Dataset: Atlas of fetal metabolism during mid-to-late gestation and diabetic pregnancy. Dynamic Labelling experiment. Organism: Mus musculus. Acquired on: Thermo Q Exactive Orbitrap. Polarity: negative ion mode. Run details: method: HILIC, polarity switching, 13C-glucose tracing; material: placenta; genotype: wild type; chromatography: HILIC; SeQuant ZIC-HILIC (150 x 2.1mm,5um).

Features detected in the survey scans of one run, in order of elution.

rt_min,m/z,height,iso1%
12.55,127.9468,1.6e4,-
12.55,178.9019,1.5e4,-
12.55,175.0600,1.3e4,-
12.55,116.0784,1.2e4,-
12.60,216.0503,2.0e5,-
12.60,284.0405,2.0e5,-
12.60,386.0071,1.9e5,-
12.60,358.0172,1.2e5,-
12.60,424.0350,1.1e5,-
12.60,196.0603,9.5e4,-
12.60,379.9990,8.5e4,-
12.60,196.9022,7.4e4,-
12.60,553.1307,7.3e4,-
12.60,172.0602,7.3e4,-
12.60,401.9809,6.0e4,-
12.60,440.0070,5.7e4,-
12.60,462.0027,5.5e4,-
12.60,407.9889,5.3e4,-
12.60,575.1124,5.2e4,-
12.60,483.9848,4.8e4,-
12.60,388.8908,3.9e4,-
12.60,274.8799,3.4e4,-
12.60,337.8975,3.0e4,-
12.60,492.8642,2.1e4,-
12.60,177.9018,2.0e4,-
12.60,510.8744,1.8e4,-
12.60,152.0704,1.7e4,-
12.60,440.8710,1.7e4,-
12.60,140.9849,1.6e4,-
12.60,270.8876,1.6e4,-
12.60,194.9140,1.6e4,-
12.60,380.9045,1.5e4,-
12.60,316.8900,1.3e4,-
12.60,128.0703,1.3e4,-
12.60,141.0544,1.3e4,-
12.60,125.0594,1.1e4,-
12.60,297.1522,1.1e4,-
12.60,123.0074,1.1e4,-
12.60,100.0390,1.0e4,-
12.66,118.9255,3.4e4,-
